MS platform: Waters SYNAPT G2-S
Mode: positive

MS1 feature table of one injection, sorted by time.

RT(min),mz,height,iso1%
0.16,172.977,4.8e2,-
0.37,224.907,2.1e2,-
0.76,274.093,1.8e3,-
0.76,118.063,1.0e3,-
0.84,140.034,1.9e3,-
0.84,128.070,1.8e3,-
0.84,185.092,1.8e3,-
0.84,170.080,1.8e3,-
0.84,155.082,1.7e3,-
0.84,114.091,1.7e3,-
0.84,124.039,1.5e3,-
0.84,148.060,1.3e3,-
0.84,126.091,1.3e3,-
0.84,197.091,1.2e3,-
0.84,146.118,1.2e3,-
0.84,200.090,1.0e3,-
0.84,265.084,9.7e2,-
0.84,192.033,8.2e2,-
0.90,160.097,2.1e3,-
0.98,404.995,2.1e3,-
0.98,347.976,2.0e3,-
0.98,180.051,1.9e3,-
0.98,136.014,1.7e3,-
0.98,230.981,1.7e3,-
0.98,173.961,1.2e3,-
0.98,111.007,1.1e3,-
0.98,186.991,1.1e3,-
0.98,145.966,8.7e2,-
1.04,172.096,1.8e3,-
1.04,263.132,1.6e3,-
1.04,158.092,1.4e3,-
1.04,349.138,1.2e3,-
1.04,230.080,9.7e2,-
1.04,332.112,7.8e2,-
1.04,354.128,6.7e2,-
1.04,331.127,5.9e2,-
1.04,171.149,4.6e2,-
1.10,222.073,1.8e3,-
1.10,101.059,1.7e3,-
1.10,230.138,1.7e3,-
1.10,353.083,1.4e3,-
1.10,177.066,1.1e3,-
1.10,213.096,4.6e2,-
1.18,303.070,2.1e3,-
1.18,230.102,1.6e3,-
1.18,163.086,1.4e3,-
1.18,168.028,1.3e3,-
1.18,236.016,1.3e3,-
1.18,137.059,1.2e3,-
1.23,198.074,2.0e3,-
1.23,184.096,1.3e3,-
1.23,269.109,1.2e3,-
1.23,149.071,1.1e3,-
1.23,121.064,1.1e3,-
1.23,267.077,1.0e3,-
1.23,121.076,6.6e2,-
1.23,313.082,5.3e2,-
1.23,289.086,4.7e2,-
1.23,269.162,4.5e2,-
1.23,406.093,3.8e2,-
1.31,185.091,1.3e3,-
1.31,213.086,1.2e3,-
1.31,167.081,1.2e3,-
1.31,222.037,9.2e2,-
1.31,237.086,8.7e2,-
1.31,253.074,7.6e2,-
1.31,193.929,6.7e2,-
1.31,126.971,6.2e2,-
1.31,153.911,5.3e2,-
1.31,110.009,3.5e2,-
1.37,108.044,1.6e3,-
1.37,104.071,1.3e3,-
1.37,215.971,5.6e2,-
1.37,114.971,4.2e2,-
1.37,139.987,3.7e2,-
1.45,190.016,9.5e2,-
1.45,413.265,8.2e2,31
1.45,141.958,7.3e2,-
1.45,179.056,6.0e2,-
1.45,352.063,5.5e2,-
1.45,130.966,4.5e2,-
1.45,177.957,4.0e2,-
1.45,206.996,4.0e2,-
1.45,197.078,3.8e2,-
1.51,252.108,1.7e3,-
1.51,140.082,1.7e3,-
1.51,195.912,1.4e3,-
1.51,187.108,1.4e3,-
1.51,206.042,1.2e3,-
1.51,250.959,1.1e3,-
1.51,303.985,9.3e2,-
1.51,164.986,7.5e2,-
1.51,236.939,4.3e2,-
1.56,159.064,1.8e3,-
1.56,155.081,1.6e3,-
1.56,255.096,9.8e2,-
1.56,151.922,8.4e2,-
1.56,268.909,6.8e2,-
1.56,182.996,6.7e2,-
1.56,190.932,6.0e2,-
1.56,125.986,4.5e2,-
1.56,144.992,4.4e2,-
1.64,113.964,1.3e3,-
1.64,159.956,4.8e2,-
1.70,196.133,1.7e3,-
1.70,144.065,1.3e3,-
1.84,382.111,2.1e3,-
1.84,201.074,2.1e3,-
1.84,125.071,1.8e3,-
1.84,108.044,1.7e3,-
1.92,413.104,1.9e3,-
1.92,193.097,1.9e3,-
1.92,162.021,1.9e3,-
1.92,288.087,1.9e3,-
1.92,160.097,1.8e3,-
1.92,204.086,1.8e3,-
1.92,425.104,1.8e3,-
1.92,415.119,1.7e3,-
1.92,394.112,1.6e3,-
1.92,370.112,1.5e3,-
1.98,286.072,2.1e3,-
1.98,378.079,2.0e3,-
1.98,191.081,1.9e3,-
1.98,168.102,1.9e3,-
1.98,236.128,1.9e3,-
1.98,294.134,1.9e3,-
1.98,229.068,1.7e3,-
1.98,162.091,1.4e3,-
1.98,258.113,1.4e3,-
1.98,297.093,1.3e3,-
1.98,238.143,1.1e3,-
2.04,369.114,2.2e3,-
2.04,304.118,2.1e3,-
2.04,280.118,2.1e3,-
2.04,439.119,2.1e3,-
2.04,179.082,2.1e3,-
2.04,267.083,2.0e3,-
2.04,145.064,1.8e3,-
2.04,278.101,1.8e3,-
2.04,427.120,1.8e3,-
2.04,177.102,1.7e3,-
2.04,422.142,1.6e3,-
2.04,199.095,1.6e3,-
2.04,384.128,1.6e3,-
2.04,208.133,1.5e3,-
2.04,221.043,1.3e3,-
2.04,135.091,1.1e3,-
2.12,289.124,2.1e3,-
2.12,276.123,2.0e3,-
2.12,306.133,2.0e3,-
2.12,264.123,1.9e3,-
2.12,123.080,1.8e3,-
2.12,220.132,1.8e3,-
2.12,265.067,1.7e3,-
2.12,396.128,1.7e3,-
2.12,133.065,1.7e3,-
2.12,467.114,1.6e3,-
2.12,248.128,1.4e3,-
2.18,202.086,2.2e3,-
2.18,145.102,1.6e3,-
2.18,441.136,1.6e3,-
2.18,279.083,1.5e3,-
2.18,121.065,1.5e3,-
2.18,259.078,1.4e3,-
2.18,273.074,1.4e3,-
2.18,187.075,1.1e3,-
2.26,189.053,2.1e3,-
2.26,233.079,2.0e3,-
2.26,247.057,1.5e3,-
2.26,461.104,1.1e3,-
2.32,231.113,1.8e3,-
2.40,421.109,2.0e3,-
2.40,449.104,1.9e3,-
2.40,242.080,1.9e3,-
2.40,351.140,1.1e3,-
2.40,443.152,8.9e2,-
2.46,423.160,2.2e3,-
2.46,293.101,1.4e3,-
2.46,295.151,1.4e3,-
2.46,322.130,1.2e3,-
2.46,182.058,1.1e3,-
2.46,159.080,8.8e2,-
2.46,434.145,7.4e2,-
2.52,161.096,2.1e3,-
2.52,262.109,1.8e3,-
2.52,379.097,1.7e3,-
2.52,245.079,1.6e3,-
2.52,179.107,1.5e3,-
2.52,293.136,1.4e3,-
2.52,175.075,1.0e3,-
2.52,217.122,9.1e2,-
2.52,109.101,8.3e2,-
2.52,175.111,7.2e2,-
2.60,249.110,2.0e3,-
2.60,373.145,1.5e3,-
2.60,277.105,1.5e3,-
2.60,173.096,1.0e3,-
2.66,355.099,2.2e3,-
2.66,413.143,1.6e3,-
2.66,419.092,1.5e3,-
